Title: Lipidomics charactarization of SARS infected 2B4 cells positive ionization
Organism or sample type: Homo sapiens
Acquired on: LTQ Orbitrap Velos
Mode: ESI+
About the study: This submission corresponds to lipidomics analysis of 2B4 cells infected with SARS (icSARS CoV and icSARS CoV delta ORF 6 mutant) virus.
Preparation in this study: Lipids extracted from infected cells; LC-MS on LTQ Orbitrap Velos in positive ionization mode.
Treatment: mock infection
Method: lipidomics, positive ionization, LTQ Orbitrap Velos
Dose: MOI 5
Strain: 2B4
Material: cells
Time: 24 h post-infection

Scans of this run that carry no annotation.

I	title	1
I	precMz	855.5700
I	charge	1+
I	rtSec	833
Peak m/z,I
291.1739,0.032
335.2147,0.022
793.5905,0.040
794.6085,0.259
795.5706,0.950
796.2673,0.033
837.5792,0.995
838.5546,1.000
839.5510,0.023
//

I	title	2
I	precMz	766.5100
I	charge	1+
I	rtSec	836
Peak m/z,I
184.0026,0.021
625.5395,0.115
705.6945,0.082
706.5148,0.812
748.6726,0.049
749.4989,1.000
750.2342,0.039
//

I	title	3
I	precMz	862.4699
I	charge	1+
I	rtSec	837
Peak m/z,I
677.5537,0.030
726.5732,0.026
827.4539,1.000
844.5310,0.050
845.5730,0.068
//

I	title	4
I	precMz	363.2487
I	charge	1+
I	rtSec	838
Peak m/z,I
233.1269,0.045
263.1473,0.028
293.1671,0.246
303.2185,1.000
307.1090,0.022
331.2276,0.148
345.1999,0.058
//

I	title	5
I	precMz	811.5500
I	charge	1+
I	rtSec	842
Peak m/z,I
184.0157,0.034
291.1889,0.020
749.5646,0.025
750.6066,0.108
751.5375,0.747
752.2177,0.035
793.5825,0.531
794.5319,1.000
795.2267,0.046
//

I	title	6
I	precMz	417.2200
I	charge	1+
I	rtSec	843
Peak m/z,I
119.0465,1.000
120.0278,0.667
121.0165,0.197
157.0299,0.100
270.2505,0.129
296.0837,0.176
297.0822,0.234
347.2252,0.156
361.1448,0.098
399.2185,0.345
//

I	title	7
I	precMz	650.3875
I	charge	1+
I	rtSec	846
Peak m/z,I
447.2335,0.058
465.3430,0.104
539.1961,0.179
559.2648,0.088
577.2062,0.280
604.4246,0.080
615.2789,0.564
620.4810,0.074
632.4272,0.316
633.3603,1.000
//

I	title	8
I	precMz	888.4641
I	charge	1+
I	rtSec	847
Peak m/z,I
419.2033,0.099
493.2432,1.000
569.3459,0.084
703.3818,0.420
736.7642,0.042
737.3838,0.233
777.4199,0.714
870.5690,0.024
871.4525,0.110
//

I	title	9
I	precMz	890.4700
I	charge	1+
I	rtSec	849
Peak m/z,I
493.2739,0.341
494.2576,0.816
495.2800,0.577
704.4288,0.201
705.3928,0.532
739.3687,0.362
778.4532,0.262
779.4548,1.000
855.5941,0.160
873.5363,0.299
//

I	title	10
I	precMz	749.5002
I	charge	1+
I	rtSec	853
Peak m/z,I
291.1999,1.000
309.1348,0.306
335.2328,0.698
353.1889,0.336
364.2566,0.286
623.3749,0.480
661.4660,0.655
705.4946,0.841
706.5107,0.831
731.5544,0.282
//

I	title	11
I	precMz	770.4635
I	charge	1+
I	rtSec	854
Peak m/z,I
184.0728,0.101
770.4631,1.000
//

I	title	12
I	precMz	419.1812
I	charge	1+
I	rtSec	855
Peak m/z,I
135.0274,0.366
345.2144,0.235
348.2855,0.152
349.2230,0.437
363.1652,0.551
373.2556,0.155
375.2563,0.146
383.1731,0.413
401.2329,1.000
402.2525,0.172
//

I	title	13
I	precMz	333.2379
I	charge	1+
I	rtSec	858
Peak m/z,I
233.1259,0.141
249.1952,0.064
263.1327,1.000
270.3278,0.050
277.1297,0.136
287.1983,0.071
303.2209,0.230
305.2507,0.053
314.3000,0.094
315.2218,0.671
//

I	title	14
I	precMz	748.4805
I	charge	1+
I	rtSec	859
Peak m/z,I
184.0725,1.000
185.0765,0.124
247.2060,0.027
266.2840,0.041
364.2602,0.066
385.2718,0.212
491.2947,0.027
549.4672,0.027
651.0355,0.026
651.2626,0.027
//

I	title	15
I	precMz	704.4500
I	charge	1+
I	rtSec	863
Peak m/z,I
103.0745,0.094
121.0853,0.069
133.0639,0.074
135.0796,0.114
173.0956,0.181
184.0724,1.000
185.0771,0.097
191.1066,0.082
289.1761,0.056
305.1564,0.057
//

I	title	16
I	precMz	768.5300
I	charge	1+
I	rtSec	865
Peak m/z,I
292.2007,0.020
627.5864,0.050
707.5298,0.035
708.5223,0.113
750.5826,0.657
751.5080,1.000
752.2228,0.040
//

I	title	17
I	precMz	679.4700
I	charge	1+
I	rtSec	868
Peak m/z,I
618.4808,0.039
619.4538,0.230
661.5433,0.285
662.4541,1.000
663.1133,0.044
//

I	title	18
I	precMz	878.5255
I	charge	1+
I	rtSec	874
Peak m/z,I
229.0840,0.109
271.0187,1.000
384.9581,0.291
457.2842,0.071
499.2260,0.203
613.1602,0.135
801.5176,0.097
842.8380,0.119
843.5082,0.989
861.6113,0.143
//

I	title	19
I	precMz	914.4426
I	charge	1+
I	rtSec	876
Peak m/z,I
234.9890,0.093
279.1166,0.024
291.2696,0.036
292.2333,0.028
419.1703,0.100
519.2099,1.000
803.3459,0.390
854.5869,0.120
896.4601,0.081
897.5760,0.377
//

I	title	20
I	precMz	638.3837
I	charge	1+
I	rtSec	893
Peak m/z,I
577.4370,0.071
578.4751,0.103
619.5571,0.049
620.4717,1.000
621.4358,0.614
//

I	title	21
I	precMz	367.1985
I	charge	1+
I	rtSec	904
Peak m/z,I
233.1498,0.031
261.1449,0.237
269.1265,0.074
297.1214,0.870
303.2281,0.045
315.1319,0.059
331.2225,0.588
339.2043,0.055
367.1989,1.000
//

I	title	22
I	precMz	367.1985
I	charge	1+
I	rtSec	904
Peak m/z,I
297.0943,1.000
311.1651,0.049
331.2181,0.656
339.1930,0.061
348.3045,0.021
349.2403,0.128
350.2503,0.025
//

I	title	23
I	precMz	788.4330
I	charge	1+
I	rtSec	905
Peak m/z,I
184.0242,0.168
393.2822,0.037
419.2157,0.083
603.5612,0.081
619.3420,0.035
659.4050,0.028
677.3928,0.336
752.8073,0.038
753.4249,1.000
754.1150,0.034
//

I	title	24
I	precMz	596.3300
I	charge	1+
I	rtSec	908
Peak m/z,I
184.0727,1.000
//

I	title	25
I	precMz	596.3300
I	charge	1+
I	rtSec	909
Peak m/z,I
184.0070,1.000
561.3353,0.024
578.4697,0.022
579.3179,0.021
//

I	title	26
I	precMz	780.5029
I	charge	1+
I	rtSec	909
Peak m/z,I
235.0450,0.112
279.0762,0.051
291.1687,0.131
335.1936,0.066
719.5031,0.062
720.4984,0.701
745.4535,0.049
762.7751,0.063
763.5071,1.000
764.1780,0.035
//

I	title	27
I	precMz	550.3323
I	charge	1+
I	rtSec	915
Peak m/z,I
265.1331,0.053
445.2548,0.010
463.2360,0.009
491.3324,0.006
506.2692,0.017
507.2349,0.088
532.3749,0.034
533.3379,0.229
541.5436,0.034
550.3369,1.000
//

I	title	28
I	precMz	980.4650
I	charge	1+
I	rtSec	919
Peak m/z,I
227.0296,0.132
493.2424,1.000
511.2366,0.338
549.4161,0.023
737.4496,0.057
777.4447,0.832
795.3978,0.721
962.4917,0.079
963.4462,0.122
980.4728,0.940
//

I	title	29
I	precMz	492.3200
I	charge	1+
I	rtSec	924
Peak m/z,I
184.0760,0.060
300.9698,0.062
363.1646,0.090
363.2837,0.127
364.2882,0.187
421.3278,0.118
422.3151,0.198
455.3453,0.136
456.3473,0.197
492.3264,1.000
//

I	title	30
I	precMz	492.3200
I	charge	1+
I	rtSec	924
Peak m/z,I
363.3196,0.050
421.3124,0.167
422.3023,0.083
436.2078,0.070
456.3845,0.035
474.2508,0.105
475.2877,1.000
476.0477,0.030
483.8515,0.170
492.3159,0.045
//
